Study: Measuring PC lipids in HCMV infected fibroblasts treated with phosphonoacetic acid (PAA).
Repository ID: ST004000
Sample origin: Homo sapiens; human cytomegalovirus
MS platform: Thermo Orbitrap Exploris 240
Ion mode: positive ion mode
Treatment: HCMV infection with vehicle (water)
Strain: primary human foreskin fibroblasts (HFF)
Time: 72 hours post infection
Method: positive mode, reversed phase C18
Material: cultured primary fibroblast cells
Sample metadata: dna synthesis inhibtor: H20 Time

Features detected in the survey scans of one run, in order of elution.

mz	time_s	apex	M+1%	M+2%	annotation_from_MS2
863.5643	401	2.6e6	52	17	C45H83O13P [M+H]+
445.1200	401	2.0e6	38	18
596.6088	401	1.8e6	34	13
462.1465	401	1.7e6	43	15
907.5278	401	1.5e6	47	-
429.0887	401	1.1e6	-	-
771.5146	402	1.0e6	47	-
226.2530	402	1.0e6	-	-	C15H32N+
766.5598	403	1.6e6	38	-	C40H81NO10P+
909.5462	404	4.4e6	51	-
931.5279	404	1.2e6	52	-
904.5907	405	9.6e6	56	-	PI 38:4, C47H83O13P [M+NH4]+
692.5224	405	5.9e6	45	-	C37H74NO8P [M+H]+
627.5343	405	2.8e6	40	-
887.5636	405	2.3e6	64	-	C47H83O13P [M+H]+
752.5205	405	2.1e6	50	-	C40H76NO8P [M+Na]+
730.5378	406	4.7e7	46	-	PC 32:2, C40H76NO8P [M+H]+
754.5384	406	3.3e6	48	-
787.6766	406	1.3e6	-	-
738.5054	406	1.1e6	62	-	C41H73NO8P+
700.5722	407	1.9e7	42	12
722.5534	407	8.3e6	46	12
682.5611	407	3.0e6	49	-	C40H76NO7+
801.6922	407	2.4e6	58	-
759.6460	407	2.2e6	61	-
738.5294	407	2.2e6	42	-
773.6616	407	1.8e6	-	-
1422.1162	407	1.1e6	-	-
520.5086	407	8.8e5	-	-
703.5745	408	3.2e8	44	10
1425.1219	408	2.7e6	87	42
742.5352	408	2.5e6	-	-
804.5522	408	1.8e6	51	-	PC 38:7, C46H78NO8P [M+H]+
725.5566	409	2.3e7	44	11
718.5379	409	1.9e7	48	-
741.5299	409	3.2e6	-	-
726.0585	409	1.8e6	-	-
1406.1422	409	1.6e6	90	33
1138.7542	409	1.1e6	100	-
793.5442	410	1.0e6	-	-
861.5320	412	2.3e6	44	-
784.5100	412	1.4e6	42	-
492.4773	414	3.4e6	31	-	C32H63NO3 [M+H-H2O]+
510.4879	414	2.0e6	30	-	Cer 32:1;O2, C32H63NO3 [M+H]+
706.5380	418	7.3e7	40	9	PC 30:0, C38H76NO8P [M+H]+
728.5203	418	4.0e6	40	-
702.5878	418	9.0e5	-	-
864.4948	418	9.0e5	38	-
744.4941	418	8.4e5	35	-
690.5068	419	8.9e6	38	-
729.5911	419	2.8e6	49	-	C41H82N2O6P+
712.4885	419	1.9e6	43	-
736.5861	419	1.3e6	-	-
727.5723	420	2.4e6	31	-
240.2686	422	1.7e7	19	-	C16H34N+
911.5619	422	2.4e6	55	-	C47H85NaO13P+
887.5612	422	1.8e6	68	-	C45H85O13P [M+Na]+
1195.8215	422	1.0e6	-	-
906.6065	423	1.4e7	54	-
882.6060	423	1.2e7	40	-	PI 36:1, C45H85O13P [M+NH4]+
605.5500	423	6.6e6	37	-	C39H73O4+
865.5794	423	4.2e6	40	-	C45H85O13P [M+H]+
518.4931	423	4.1e6	-	-	C34H64NO2+
536.5035	423	3.9e6	43	-	C34H65NO3 [M+H]+
629.5499	423	3.9e6	-	-
889.5800	423	3.7e6	56	-
630.5536	423	2.6e6	-	-
1486.0858	423	1.0e6	98	-
705.5906	424	3.6e7	40	10	C39H82N2O6P+
756.5540	424	2.4e7	47	-
717.5899	424	1.0e7	45	16	SM 35:1;O2, C40H81N2O6P [M+H]+
788.5435	424	6.4e6	50	-	PS 36:2, C42H78NO10P [M+H]+
776.5909	424	5.0e6	46	-
762.5280	424	5.0e6	47	-	PS 34:1, C40H76NO10P [M+H]+
1237.8137	424	4.0e6	86	-	C63H117N2O21+
762.6012	424	2.4e6	28	-
813.5464	424	2.2e6	-	-
1448.0683	424	2.2e6	113	-
1438.0851	424	1.4e6	-	-
810.5269	424	1.2e6	-	-	C42H78NNaO10P+
777.5474	424	1.0e6	-	-
839.5147	424	9.8e5	-	-
1466.9114	424	9.7e5	-	-
732.5534	425	9.5e8	44	12
716.5224	425	6.5e7	47	-	C39H75NO8P+
754.5356	425	5.0e7	48	-
764.5222	425	2.4e7	45	-
744.5535	425	1.3e7	55	-	C41H79NO8P+
1464.0997	425	1.2e7	91	47
369.3516	425	7.8e6	29	-	C27H45+
770.5090	425	6.0e6	56	20
932.6209	425	3.3e6	47	-	PI 40:4, C49H87O13P [M+NH4]+
836.5441	425	3.0e6	54	-	PS 40:6, C46H78NO10P [M+H]+
1475.0849	425	1.6e6	124	-
575.5031	425	1.5e6	-	-
778.5364	425	1.1e6	-	-	C42H78NNaO8P+
720.5538	426	1.5e7	-	-	C39H79NO8P+
770.5694	426	5.8e6	41	-
738.5044	426	5.3e6	45	-	C39H74NNaO8P+
890.5088	426	3.9e6	38	-
794.5694	426	2.5e6	44	-	C45H80NO8P [M+H]+
722.5605	426	2.1e6	-	-
1286.8165	426	1.7e6	-	-
755.0377	426	1.3e6	-	-
792.6103	426	1.1e6	-	-
740.5221	427	3.7e7	51	-
806.5691	427	1.5e7	45	-	PC 38:6, C46H80NO8P [M+H]+
1263.8298	427	1.0e7	87	35	C65H119N2O21+
722.5122	427	5.0e6	50	-	C41H73NO7P+
762.5029	427	1.9e6	-	-
1472.0671	427	1.6e6	-	-
1490.1150	428	5.3e6	80	41
814.5595	428	4.8e6	53	-
838.5588	428	3.1e6	46	-
776.5446	428	2.3e6	-	-	C41H78NO10P [M+H]+
891.5944	428	1.6e6	-	-	C47H87O13P [M+H]+
803.6103	428	9.2e5	-	-
266.2841	429	1.1e7	17	-	C18H36N+
908.6220	429	4.6e6	50	23
506.4930	429	2.0e6	-	-	C33H65NO3 [M+H-H2O]+
631.5655	429	1.7e6	51	-	C41H75O4+
794.5925	429	1.4e6	-	-
1514.1146	429	1.3e6	47	-
721.5569	431	6.0e6	-	-
790.5368	431	4.0e6	53	-
796.5252	431	2.1e6	-	-
913.5748	431	1.1e6	-	-
804.5505	432	2.6e6	-	-	C44H80NO8P [M+Na]+
802.6066	432	1.4e6	-	-
916.5249	432	1.2e6	-	-
758.5691	433	2.7e8	46	12
782.5693	433	5.3e7	47	-
780.5514	433	1.2e7	47	-	C42H80NO8P [M+Na]+
1516.1301	433	2.2e6	78	40
766.5378	434	2.4e7	46	-	C43H77NO8P+
797.5284	434	1.0e6	-	-
832.5848	435	7.7e6	55	-	PC 40:7, C48H82NO8P [M+H]+
536.1651	435	6.5e6	46	30
742.5379	435	5.9e6	46	-
812.5418	435	4.8e6	36	-
788.5183	435	2.8e6	56	-
805.5541	435	1.2e6	-	-
790.5591	436	1.7e7	49	12
674.5119	436	3.4e6	34	-
728.6030	436	1.9e6	43	-	HexCer 36:1;O2, C42H81NO8 [M+H]+
704.5570	436	9.5e5	-	-	C39H79NO7P+
690.5434	437	2.4e6	39	-	C38H77NO7P+
526.2925	438	1.2e6	-	-	LPE 22:6, C27H44NO7P [M+H]+
834.5240	438	9.5e5	44	-
746.5693	439	7.2e7	42	11
830.5667	439	1.8e6	59	-
753.5885	439	1.4e6	-	-	C41H83N2NaO6P+
808.5849	440	3.5e7	55	-
731.6059	440	1.5e7	47	15	C41H84N2O6P+
692.5587	440	7.3e6	37	10	C38H79NO7P+
502.2926	440	3.9e6	31	-
778.5354	440	2.1e6	47	-
840.5745	440	1.9e6	56	-
413.2662	441	2.6e6	-	-
692.5226	441	1.1e6	49	-
748.5280	442	1.3e7	51	-
770.5098	442	2.9e6	46	-
429.2402	442	1.3e6	-	-
816.5750	443	1.6e6	-	-	PS 38:2, C44H82NO10P [M+H]+
520.5086	444	4.6e7	37	6	C34H66NO2+
538.5192	444	4.1e7	35	8
639.6397	444	9.3e6	45	9
625.6240	444	7.0e6	39	-
746.5102	444	5.1e6	51	-	C41H74NNaO7P+
1098.0137	444	4.2e6	-	-
560.5012	444	3.8e6	43	-
611.6085	444	3.5e6	43	-
582.5564	444	2.5e6	40	-
597.5927	444	2.5e6	39	-
1076.0313	444	1.7e6	-	-
950.7790	444	1.5e6	-	-
576.4751	444	1.4e6	-	-
502.4985	444	1.2e6	-	-
1449.0527	444	1.0e6	-	-
724.5276	445	4.2e7	50	13
794.6268	445	6.0e6	51	16
700.5277	445	2.8e6	40	-	C39H74NO7P [M+H]+
1200.9657	445	2.4e6	57	-
1132.7712	445	1.7e6	61	-
834.6004	446	6.1e6	51	-
716.5588	446	6.0e6	41	-	PC O-32:2, C40H78NO7P [M+H]+
1442.0568	446	2.2e6	78	-
577.5188	446	1.6e6	-	-
757.6213	446	1.5e6	-	-
1154.7540	446	1.0e6	-	-
1508.0947	446	1.0e6	-	-
850.6111	446	9.7e5	-	-
764.5739	447	8.5e7	54	16
734.5693	447	7.6e7	47	11
718.5382	447	5.8e7	42	13
750.5595	447	5.8e7	52	15
663.4535	447	4.7e7	44	11
772.5848	447	3.9e7	48	14	C43H82NO8P [M+H]+
722.5274	447	1.7e7	48	-
680.4801	447	1.5e7	38	11
